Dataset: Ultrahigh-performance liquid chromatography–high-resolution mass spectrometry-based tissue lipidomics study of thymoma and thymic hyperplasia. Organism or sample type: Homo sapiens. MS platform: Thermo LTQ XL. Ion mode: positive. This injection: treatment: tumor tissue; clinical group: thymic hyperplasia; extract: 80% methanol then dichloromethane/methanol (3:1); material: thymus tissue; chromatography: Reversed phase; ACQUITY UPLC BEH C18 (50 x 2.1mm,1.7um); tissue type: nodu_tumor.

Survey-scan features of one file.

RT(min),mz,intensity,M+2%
0.85,435.250,2.7e4,-
0.85,886.680,2.4e4,-
0.85,842.655,2.4e4,-
0.85,732.528,2.0e4,-
0.85,444.342,1.9e4,-
0.85,637.415,1.8e4,-
0.85,593.443,1.7e4,-
0.85,276.119,1.7e4,-
0.85,384.357,1.5e4,-
0.85,648.468,1.4e4,-
0.86,524.297,6.6e4,-
0.86,581.390,5.9e4,28
0.86,252.233,5.9e4,-
0.86,370.295,5.3e4,-
0.86,600.466,4.5e4,-
0.86,739.534,2.2e4,-
0.86,273.494,2.0e4,-
0.86,452.359,1.8e4,-
0.86,391.225,1.7e4,-
0.86,783.560,1.5e4,-
0.88,502.315,7.7e4,-
0.88,556.441,5.8e4,-
0.88,302.215,5.3e4,-
0.88,511.302,4.5e4,-
0.88,528.329,4.5e4,-
0.88,476.373,3.3e4,-
0.88,523.244,3.2e4,-
0.88,427.368,3.0e4,-
0.88,644.492,2.9e4,-
0.88,688.518,2.3e4,-
0.88,798.628,2.3e4,-
0.88,688.500,2.2e4,-
0.88,342.337,2.0e4,-
0.88,695.390,1.8e4,-
0.88,555.375,1.7e4,-
0.88,366.321,1.7e4,-
0.88,344.316,1.5e4,-
0.89,512.415,8.7e4,-
0.89,504.307,4.6e4,-
0.89,392.293,3.5e4,-
0.89,170.066,3.2e4,-
0.89,526.409,3.0e4,-
0.89,511.348,2.7e4,-
0.89,754.601,2.5e4,-
0.89,710.575,2.1e4,-
0.89,654.330,2.1e4,-
0.89,316.204,2.1e4,-
0.89,489.318,1.9e4,-
0.89,167.013,1.9e4,-
0.89,513.351,1.6e4,-
0.89,116.143,1.6e4,-
0.89,666.486,1.5e4,-
0.89,812.583,1.4e4,-
0.91,468.389,1.1e5,54
0.91,424.363,1.0e5,-
0.91,518.321,8.1e4,-
0.91,336.326,6.6e4,-
0.91,295.275,6.5e4,-
0.91,242.285,5.9e4,-
0.91,572.369,5.9e4,-
0.91,674.461,5.3e4,-
0.91,614.482,4.5e4,-
0.91,429.404,4.1e4,-
0.91,560.309,3.3e4,-
0.91,368.352,2.9e4,-
0.91,658.508,2.9e4,-
0.91,228.232,2.7e4,-
0.91,390.276,2.6e4,-
0.91,124.086,2.2e4,-
0.91,666.549,1.9e4,-
0.91,369.274,1.5e4,-
0.91,413.300,1.5e4,-
0.92,380.337,1.0e5,-
0.92,286.311,7.8e4,-
0.92,570.456,6.1e4,-
0.92,530.323,4.0e4,-
0.92,198.083,3.9e4,-
0.92,312.326,3.8e4,-
0.92,533.344,1.8e4,-
0.92,635.412,1.8e4,-
0.92,462.297,1.5e4,-
0.94,496.355,9.8e4,-
0.94,526.430,7.5e4,-
0.94,496.306,3.3e4,-
0.94,102.091,2.9e4,-
0.94,479.331,2.7e4,-
0.94,569.389,2.5e4,-
0.94,401.265,2.4e4,-
0.94,507.487,2.2e4,-
0.94,186.044,2.0e4,-
0.94,496.297,1.8e4,-
0.95,336.311,1.2e5,-
0.95,482.405,1.1e5,-
0.95,991.670,9.1e4,18
0.95,1017.686,6.4e4,19
0.95,531.273,4.1e4,-
0.95,557.503,3.7e4,-
0.95,949.624,2.3e4,-
0.95,591.385,2.3e4,-
0.95,142.026,2.3e4,-
0.95,370.404,2.2e4,-
0.95,445.292,2.1e4,-
0.95,271.275,2.0e4,-
0.95,429.453,1.9e4,-
0.95,496.395,1.9e4,-
0.95,392.287,1.9e4,-
0.95,374.303,1.7e4,-
0.97,438.378,9.5e4,-
0.97,414.357,7.7e4,-
0.97,503.333,4.6e4,-
0.97,423.306,4.0e4,-
0.97,446.419,3.8e4,-
0.97,292.285,2.4e4,-
0.97,975.637,2.1e4,-
0.98,312.363,7.1e4,-
0.98,478.388,6.1e4,-
0.98,533.430,4.7e4,-
0.98,504.402,2.2e4,-
0.98,595.485,1.6e4,-
0.98,506.323,1.6e4,-
0.98,412.377,1.5e4,-
0.98,478.324,1.5e4,-
1.00,480.344,1.3e5,-
1.00,394.352,8.6e4,-
1.00,601.334,7.9e4,-
1.00,328.321,7.5e4,-
1.00,583.323,6.2e4,11
1.00,617.597,5.5e4,-
1.00,459.307,3.2e4,-
1.00,280.247,2.6e4,-
1.00,628.498,1.9e4,-
1.00,458.301,1.7e4,-
1.00,933.628,1.4e4,-
1.00,443.334,1.4e4,-
1.01,618.360,6.0e4,-
1.01,368.262,3.6e4,-
1.01,420.274,2.5e4,-
1.03,263.238,1.1e5,-
1.03,350.326,6.0e4,-
1.03,376.318,2.5e4,-
1.03,360.256,1.7e4,-
1.03,661.543,1.6e4,-
1.03,382.331,1.5e4,-
1.04,526.313,1.5e5,-
1.04,585.269,1.0e5,-
1.04,510.354,7.9e4,-
1.04,581.500,4.1e4,-
1.04,530.404,2.0e4,-
1.04,370.285,1.8e4,-
1.04,238.144,1.7e4,-
1.06,171.149,3.5e4,-
1.06,294.280,3.4e4,-
1.06,314.342,3.1e4,-
1.06,440.312,2.4e4,-
1.06,540.445,2.3e4,-
1.06,468.308,2.3e4,-
1.06,280.248,2.1e4,-
1.06,364.216,2.1e4,-
1.06,584.472,2.1e4,-
1.06,429.445,1.6e4,-
1.06,306.300,1.6e4,-
1.06,414.393,1.5e4,-
1.06,184.170,1.5e4,-
1.06,281.260,1.4e4,-
1.06,245.227,1.4e4,-
1.07,496.419,3.0e4,-
1.07,428.360,2.7e4,-
1.07,547.518,2.4e4,-
1.07,376.319,2.4e4,-
1.07,268.264,1.9e4,-
1.07,405.419,1.6e4,-
1.07,460.414,1.5e4,-
1.07,408.307,1.5e4,-
1.07,561.375,1.4e4,-
1.09,354.409,7.4e4,-
1.09,103.111,1.8e4,-
1.10,511.519,1.1e5,-
1.10,452.393,3.4e4,-
1.10,428.363,2.2e4,-
1.12,408.368,2.9e4,-
1.12,439.307,1.8e4,-
1.13,273.291,7.1e4,-
1.13,356.261,6.0e4,-
1.13,961.657,1.9e4,-
1.13,1019.699,1.4e4,-
1.15,326.306,5.4e4,-
1.15,472.399,3.3e4,-
1.15,540.460,3.3e4,-
1.15,498.413,1.4e4,-
1.16,199.956,5.6e4,-
1.16,564.509,4.9e4,-
1.16,856.321,3.4e4,-
1.16,611.517,3.2e4,-
1.16,339.345,2.0e4,-
1.16,131.094,1.7e4,-
1.16,565.107,1.6e4,-
1.16,241.570,1.5e4,-
1.17,863.794,1.4e5,-
1.17,550.387,9.8e4,-
1.17,133.061,8.8e4,-
1.17,106.050,7.5e4,-
1.17,398.435,5.6e4,-
1.17,228.196,4.3e4,-
1.17,564.515,4.0e4,-
1.17,283.290,3.6e4,-
1.17,703.568,3.4e4,-
1.17,116.034,3.2e4,-
1.17,623.528,3.1e4,-
1.17,182.081,3.1e4,-
1.17,273.494,2.9e4,-
1.17,562.934,2.8e4,-
1.17,170.093,2.7e4,-
1.17,327.337,2.6e4,-
1.17,506.358,2.2e4,-
1.17,247.234,2.2e4,-
1.17,551.390,1.9e4,-
1.17,470.373,1.7e4,-
1.17,116.081,1.7e4,-
1.17,918.744,1.7e4,-
1.17,282.831,1.6e4,-
1.17,564.136,1.4e4,-
1.19,723.158,1.1e5,-
1.19,1005.686,1.1e5,-
1.19,564.574,1.0e5,-
1.19,582.523,7.8e4,-
1.19,715.170,7.7e4,-
1.19,140.890,5.9e4,-
1.19,524.354,5.2e4,-
1.19,283.275,4.9e4,-
1.19,130.086,4.5e4,-
1.19,524.394,3.8e4,-
1.19,724.171,3.4e4,-
1.19,394.277,3.3e4,-
1.19,647.501,3.0e4,-
1.19,554.949,2.8e4,-
1.19,428.382,2.4e4,-
1.19,452.313,2.2e4,-
1.19,703.578,2.0e4,-
1.19,385.357,1.8e4,-
1.19,288.287,1.7e4,-
1.19,247.230,1.7e4,-
1.19,527.378,1.6e4,-
1.20,619.612,1.5e5,-
1.20,563.519,1.4e5,-
1.20,563.588,1.3e5,-
1.20,282.269,1.3e5,-
1.20,283.742,9.4e4,-
1.20,563.504,9.2e4,-
1.20,563.601,7.7e4,-
1.20,198.083,7.6e4,-
1.20,563.620,6.8e4,-
1.20,563.499,6.8e4,-
1.20,282.304,5.8e4,-
1.20,563.484,5.2e4,-
1.20,855.805,5.0e4,-
1.20,563.443,4.5e4,-
1.20,381.419,4.1e4,-
1.20,132.077,4.0e4,-
1.20,429.453,3.4e4,-
1.20,442.389,3.3e4,-
1.20,420.292,2.7e4,-
1.20,141.140,2.5e4,-
1.20,966.267,2.4e4,-
1.20,534.435,2.2e4,-
1.20,364.342,1.9e4,-
1.20,102.055,1.8e4,-
1.20,265.253,1.7e4,-
1.20,244.192,1.7e4,-
1.20,415.315,1.7e4,-
1.20,506.419,1.6e4,-
1.20,133.097,1.6e4,-
1.20,276.120,1.5e4,-
1.20,199.953,1.4e4,-
1.22,282.291,1.3e5,-
1.22,282.267,1.2e5,-
1.22,574.533,7.1e4,-
1.22,863.809,6.8e4,-
1.22,688.368,6.8e4,-
1.22,199.959,5.3e4,-
1.22,563.478,4.5e4,-
1.22,563.494,4.4e4,-
1.22,282.305,4.1e4,-
1.22,963.640,3.5e4,-
1.22,157.080,3.4e4,-
1.22,665.576,3.2e4,-
1.22,282.252,3.2e4,-
1.22,601.505,3.0e4,-
1.22,299.301,2.9e4,-
1.22,716.172,2.8e4,-
1.22,799.819,2.7e4,-
1.22,723.134,2.4e4,-
1.22,429.332,2.1e4,-
1.22,309.298,1.9e4,-
1.22,341.316,1.9e4,-
1.22,248.237,1.8e4,-
1.22,198.001,1.7e4,-
1.22,283.298,1.7e4,-
1.22,198.163,1.6e4,-
1.22,567.562,1.5e4,-
1.22,1194.703,1.5e4,-
1.23,282.254,3.8e4,-
1.23,366.231,3.5e4,-
1.23,651.547,3.2e4,-
1.23,299.313,2.5e4,-
1.23,928.773,1.9e4,-
1.23,665.618,1.7e4,-
1.23,618.413,1.6e4,-
1.23,648.506,1.6e4,-
1.25,727.600,4.9e4,-
1.25,753.615,2.8e4,-
1.25,244.191,2.7e4,-
1.25,386.353,2.4e4,-
1.25,282.239,2.3e4,-
1.25,631.524,2.1e4,-
1.25,912.794,2.0e4,-
1.26,602.463,2.0e4,-
1.28,199.960,2.1e4,-
1.28,334.251,1.9e4,-
1.28,384.357,1.6e4,-
1.28,484.334,1.5e4,-
1.29,422.303,1.2e5,-
1.29,308.295,1.2e5,-
1.29,546.436,1.1e5,-
1.29,375.277,2.5e4,-
1.29,105.110,1.4e4,-
1.31,407.332,4.3e4,-
1.31,325.321,1.7e4,-
1.31,396.292,1.7e4,-
1.32,296.295,1.0e5,-
1.32,551.550,1.6e4,-
1.32,615.580,1.6e4,-
1.32,561.435,1.5e4,-
1.34,577.565,3.1e4,-
1.34,334.310,2.2e4,-
1.37,510.391,6.5e4,-
1.38,426.466,3.2e4,-
1.38,950.633,1.7e4,-
1.40,482.420,1.5e5,-
1.40,458.305,1.9e4,-
1.44,264.066,1.8e4,-
1.44,359.280,1.7e4,-
1.46,716.401,7.4e4,10
1.46,237.092,6.9e4,-
1.46,198.081,1.8e4,-
1.46,476.409,1.7e4,-
1.46,468.343,1.6e4,-
1.51,177.034,4.6e4,-
1.51,429.404,3.0e4,-
1.51,328.321,2.3e4,-
1.52,295.173,4.9e4,-
1.52,637.467,1.7e4,-
1.54,441.285,1.8e4,-
1.55,508.435,2.0e4,-
1.57,344.262,1.3e5,-
1.57,500.466,1.5e4,-
1.59,306.277,8.1e4,-
1.59,589.565,1.7e4,-
1.62,301.322,1.5e5,-
1.62,105.042,8.7e4,-
1.62,615.580,4.7e4,8
1.63,641.595,1.3e5,6
1.63,348.266,7.9e4,-
1.63,552.402,2.4e4,-
1.63,198.081,2.3e4,-
1.65,647.644,5.0e4,12
1.65,620.634,2.2e4,-
1.65,638.336,1.8e4,-
1.66,353.259,2.0e4,-
1.69,310.318,3.3e4,-
1.71,310.304,3.2e4,-
1.72,284.290,1.6e4,-
1.74,336.326,1.2e5,5
1.74,121.122,1.1e5,-
1.74,645.629,8.0e4,-
1.76,394.262,2.2e4,-
1.76,298.311,2.2e4,-
1.79,490.425,2.9e4,-
1.79,336.312,2.4e4,-
1.80,198.083,2.5e4,-
1.80,681.595,1.5e4,-
1.82,312.326,1.6e4,-
1.83,310.305,2.3e4,-
1.90,368.425,2.4e4,-
1.93,204.123,1.1e5,-
1.93,162.113,8.9e4,-
2.03,142.026,1.2e5,-
2.21,610.430,1.8e4,-
2.23,104.107,1.2e5,-
2.23,510.450,1.6e4,-
2.27,484.435,1.5e4,-
2.37,130.159,2.4e4,-
2.38,103.123,3.3e4,-
2.42,488.394,3.0e4,-
2.43,116.143,3.1e4,-
2.47,171.149,6.8e4,-
2.54,142.026,1.2e5,-
2.55,621.629,3.6e4,-
2.55,122.096,2.9e4,-
2.59,647.646,1.1e5,-
2.59,407.333,5.3e4,-
